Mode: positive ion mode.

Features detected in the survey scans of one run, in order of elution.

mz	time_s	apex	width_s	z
535.501	1063	4.2e1	9	-
598.629	1063	4.1e1	7	-
537.514	1063	3.9e1	3	-
544.486	1063	2.6e1	8	-
341.268	1063	1.7e1	6	-
539.537	1063	4.3e1	6	-
561.515	1063	4.3e1	14	-
611.641	1063	3.3e1	5	-
685.639	1063	3.2e1	4	-
477.411	1063	1.7e1	7	-
704.707	1064	5.2e1	4	-
553.555	1064	5.0e1	4	-
523.504	1064	2.9e1	7	-
583.490	1064	2.8e1	5	-
506.474	1064	2.5e1	5	-
273.176	1064	2.4e1	6	-
494.476	1064	2.3e1	10	-
415.299	1064	2.2e1	5	-
679.609	1064	2.1e1	4	-
453.421	1064	1.1e1	5	-
338.344	1064	5.2e1	4	-
573.504	1064	3.7e1	2	-
528.432	1064	2.5e1	5	-
689.543	1064	2.3e1	4	-
366.332	1064	1.9e1	5	-
391.291	1064	1.9e1	6	-
500.525	1064	1.4e1	2	-
524.527	1065	4.5e1	2	-
534.506	1065	4.4e1	5	-
512.520	1065	3.7e1	10	-
557.484	1065	3.2e1	5	-
533.481	1065	2.8e1	3	-
517.458	1065	2.8e1	4	-
493.448	1065	2.6e1	4	-
129.990	1065	2.4e1	9	-
655.604	1065	4.5e1	6	-
716.686	1065	4.1e1	7	-
558.503	1065	3.8e1	8	-
665.685	1065	3.7e1	4	-
639.563	1065	3.4e1	3	-
677.684	1065	3.2e1	4	-
683.638	1065	3.1e1	4	-
445.319	1065	2.9e1	7	-
508.492	1065	2.8e1	3	-
708.533	1065	2.6e1	4	-
399.315	1065	2.4e1	5	-
760.747	1065	2.2e1	3	-
614.554	1066	5.3e1	6	-
601.542	1066	5.0e1	9	-
547.506	1066	4.1e1	2	-
556.588	1066	3.3e1	6	-
145.992	1066	3.1e1	5	-
545.482	1066	3.0e1	9	-
507.471	1066	2.9e1	5	-
725.674	1066	2.9e1	4	-
724.693	1066	2.7e1	8	-
518.464	1066	2.5e1	4	-
609.460	1066	2.5e1	4	-
313.244	1066	2.4e1	6	-
498.493	1066	2.4e1	3	-
504.449	1066	2.1e1	3	-
542.453	1066	1.5e1	4	-
495.463	1066	2.6e1	4	-
657.596	1067	5.2e1	2	-
686.646	1067	5.0e1	4	-
587.527	1067	4.5e1	4	-
526.543	1067	3.7e1	2	-
685.441	1068	1.8e1	3	-
137.970	1069	5.1e1	4	-
183.967	1070	4.7e1	2	-
230.877	1070	2.2e1	2	-
158.008	1070	5.1e1	4	-
520.731	1070	3.9e1	3	-
130.012	1070	2.7e1	6	-
109.972	1070	2.2e1	3	-
561.688	1071	1.6e1	4	-
115.966	1071	5.3e1	3	-
140.958	1071	4.5e1	7	-
126.967	1071	3.8e1	8	-
108.964	1071	2.6e1	8	-
139.471	1071	1.7e1	4	-
365.789	1071	1.2e1	4	-
156.973	1072	4.7e1	4	-
102.012	1072	1.5e1	5	-
217.872	1072	3.0e1	4	-
312.818	1072	2.3e1	3	-
354.840	1073	5.2e1	3	1
259.897	1073	5.1e1	4	-
425.770	1073	4.4e1	6	-
536.652	1073	1.1e1	3	-
581.639	1073	1.1e1	3	-
396.744	1073	4.6e1	3	-
360.803	1073	1.4e1	5	-
133.933	1074	4.4e1	3	-
459.739	1074	9.4e0	3	-
201.981	1074	4.3e1	3	-
153.991	1074	2.7e1	8	-
112.518	1074	1.2e1	7	-
300.903	1075	3.2e1	7	-
139.969	1076	5.1e1	3	-
262.866	1076	3.3e1	7	-
299.902	1076	3.1e1	3	-
294.871	1076	2.7e1	4	-
183.989	1076	2.6e1	9	-
113.015	1076	1.2e1	9	-
145.933	1076	5.3e1	4	-
115.970	1076	3.8e1	5	-
204.978	1076	1.0e1	5	-
110.522	1077	3.7e1	10	-
144.986	1077	3.0e1	2	-
199.993	1077	2.8e1	8	-
291.865	1077	1.8e1	5	-
421.804	1077	1.6e1	5	-
146.981	1077	3.0e1	10	-
125.473	1077	1.9e1	9	-
136.464	1077	1.4e1	9	-
494.815	1078	3.6e1	9	-
451.805	1078	1.4e1	4	-
245.864	1078	9.7e0	3	-
304.891	1078	4.5e1	5	-
117.939	1078	3.2e1	16	-
260.880	1078	2.7e1	10	-
127.459	1078	1.7e1	11	-
409.799	1078	1.5e1	4	-
117.963	1078	1.5e1	4	-
376.801	1078	1.1e1	3	-
125.476	1078	1.0e1	4	-
143.964	1079	3.7e1	10	-
129.960	1079	2.0e1	4	-
359.812	1079	1.3e1	5	-
165.990	1079	2.1e1	4	-
127.968	1079	2.0e1	8	-
361.798	1079	1.6e1	3	-
133.930	1079	1.0e1	4	-
512.823	1080	4.0e1	5	-
140.962	1080	3.5e1	10	-
137.993	1080	1.7e1	7	-
186.424	1080	1.1e1	4	-
294.861	1080	1.1e1	6	-
239.901	1080	1.0e1	2	-
131.977	1080	2.6e1	6	-
109.023	1080	2.0e1	13	-
111.522	1080	1.9e1	8	-
141.003	1080	1.1e1	6	-
217.865	1081	1.9e1	8	-
180.996	1081	1.4e1	3	-
206.439	1081	1.1e1	6	-
492.805	1081	1.1e1	4	-
263.873	1081	4.1e1	9	-
153.003	1081	1.4e1	3	-
365.804	1081	1.0e1	3	-
262.871	1082	2.7e1	4	-
115.971	1083	4.6e1	10	-
145.938	1084	3.5e1	6	-
480.727	1084	2.5e1	4	-
285.901	1084	2.1e1	6	-
185.923	1084	1.6e1	13	-
230.889	1084	1.3e1	5	-
117.961	1084	1.2e1	4	-
156.973	1085	3.9e1	9	-
247.869	1085	1.9e1	4	-
112.963	1085	4.5e1	9	-
143.968	1085	3.4e1	6	-
291.863	1086	1.7e1	4	-
183.989	1086	1.5e1	6	-
129.960	1087	1.5e1	9	-
108.967	1087	9.6e0	10	-
263.869	1088	3.3e1	4	-
276.903	1088	2.8e1	11	-
218.875	1088	2.1e1	4	-
285.894	1088	1.7e1	6	-
235.873	1088	1.6e1	5	-
260.878	1089	2.3e1	7	-
127.461	1089	1.2e1	3	-
248.875	1089	1.8e1	4	-
180.998	1089	1.3e1	7	-
277.872	1089	1.0e1	8	-
262.868	1090	1.6e1	6	-
264.884	1090	1.5e1	3	-
364.800	1090	1.2e1	5	-
149.957	1090	1.5e1	6	-
410.791	1090	1.0e1	5	-
100.510	1091	1.9e1	10	-
288.893	1091	1.4e1	10	-
184.983	1091	2.4e1	3	-
108.963	1091	1.1e1	4	-
263.870	1093	4.2e1	7	-
145.935	1093	4.1e1	21	-
241.892	1093	3.0e1	6	-
338.861	1093	1.0e1	2	-
143.966	1093	4.1e1	13	-
259.891	1093	3.3e1	11	-
263.874	1094	4.1e1	6	-
509.730	1094	2.0e1	7	-
453.782	1095	2.4e1	7	-
256.892	1095	1.6e1	5	-
248.870	1095	1.6e1	5	-
512.820	1095	1.1e1	5	-
102.015	1095	1.1e1	11	-
235.877	1096	1.4e1	3	-
217.868	1096	1.2e1	3	-
126.970	1096	1.1e1	4	-
176.978	1096	9.1e0	5	-
149.956	1097	1.2e1	8	-
435.732	1097	1.0e1	4	-
276.902	1097	2.3e1	13	-
184.994	1098	1.4e1	6	-
193.925	1098	1.3e1	9	-
111.975	1099	5.1e1	9	-
125.968	1099	9.1e0	10	-
140.997	1100	1.3e1	4	-
247.875	1100	1.1e1	5	-
217.868	1100	1.4e1	5	-
263.869	1101	3.3e1	6	-
408.800	1102	2.9e1	2	-
143.966	1103	4.3e1	11	-
149.952	1103	9.2e0	5	-
241.890	1103	2.1e1	7	-
156.971	1103	1.8e1	3	-
100.509	1103	1.1e1	3	-
112.960	1104	2.3e1	9	-
263.873	1104	2.2e1	5	-
293.861	1104	1.0e1	5	-
100.938	1105	1.5e1	3	-
318.797	1105	1.5e1	4	-
244.878	1105	1.0e1	4	-
100.935	1106	1.4e1	10	-
140.957	1106	1.4e1	6	-
453.796	1106	1.2e1	2	-
182.984	1107	4.5e1	8	-
131.976	1107	1.3e1	6	-
163.943	1107	1.0e1	5	-
100.512	1108	1.1e1	5	-
114.969	1109	2.8e1	10	-
135.952	1109	2.0e1	4	-
154.974	1109	1.5e1	4	-
453.787	1110	1.3e1	3	-
156.976	1110	1.1e1	3	-
258.893	1111	5.3e1	14	-
146.944	1111	3.0e1	8	-
100.935	1111	1.9e1	21	-
101.967	1111	1.0e1	9	-
287.895	1112	1.6e1	5	-
262.870	1112	1.4e1	6	-
143.964	1113	3.9e1	10	-
145.934	1114	4.8e1	5	-
408.793	1114	2.1e1	3	-
158.010	1114	1.8e1	3	-
112.960	1114	1.6e1	4	-
117.937	1115	3.8e1	15	-
235.874	1115	1.3e1	6	-
363.793	1116	1.0e1	4	-
139.967	1117	3.4e1	7	-
182.979	1118	2.9e1	6	-
163.945	1118	1.6e1	14	-
258.887	1121	3.1e1	4	-
114.974	1122	2.0e1	9	-
408.799	1122	1.6e1	10	-
217.869	1122	1.0e1	7	-
128.956	1123	4.8e1	10	1
139.971	1123	3.4e1	4	-
117.941	1123	3.4e1	4	-
156.975	1123	1.3e1	5	-
453.787	1123	1.1e1	4	-
146.943	1125	2.5e1	5	-
235.880	1126	1.2e1	7	-
112.961	1126	1.1e1	5	-
143.963	1126	3.9e1	13	-
263.876	1127	2.0e1	4	-
156.968	1127	1.1e1	9	-
186.961	1129	2.7e1	4	-
408.796	1130	1.2e1	5	-
145.936	1131	4.5e1	5	-
159.970	1131	1.5e1	3	-
100.937	1133	1.9e1	5	-
145.932	1134	3.8e1	4	-
146.939	1134	3.3e1	5	-
100.934	1134	2.5e1	6	-
246.868	1134	1.9e1	11	-
241.886	1134	1.0e1	4	-
117.938	1136	4.9e1	23	-
186.964	1137	2.9e1	5	-
262.863	1137	1.1e1	3	-
142.964	1138	2.5e1	8	-
241.894	1138	1.2e1	5	-
145.936	1138	4.4e1	4	-
159.968	1138	1.3e1	8	-
158.007	1138	1.1e1	4	-
146.941	1139	3.1e1	14	-
154.970	1139	9.6e0	5	-
107.954	1140	2.8e1	29	-
263.873	1141	1.5e1	11	-
114.967	1141	1.4e1	9	-
130.972	1141	3.5e1	11	-
145.935	1143	4.9e1	8	-
163.943	1143	1.7e1	6	-
117.937	1144	4.0e1	6	-
159.979	1144	1.5e1	3	-
106.995	1145	1.1e1	5	-
142.967	1145	2.2e1	6	-
128.955	1146	4.4e1	25	-
143.962	1147	3.4e1	7	-
186.961	1147	2.8e1	4	-
100.940	1148	1.7e1	5	-
184.989	1148	9.1e0	7	-
107.952	1151	1.7e1	5	-
195.918	1151	1.0e1	3	-
143.964	1152	3.0e1	9	-
130.969	1154	3.8e1	16	-
114.968	1156	1.2e1	3	-
182.966	1156	1.0e1	3	-
246.874	1156	1.2e1	5	-
107.953	1157	1.6e1	3	-
142.967	1157	2.0e1	14	-
146.942	1159	2.5e1	14	-
186.961	1161	3.1e1	12	-
163.949	1162	1.6e1	6	-
195.917	1163	1.0e1	5	-
158.008	1163	1.0e1	6	-
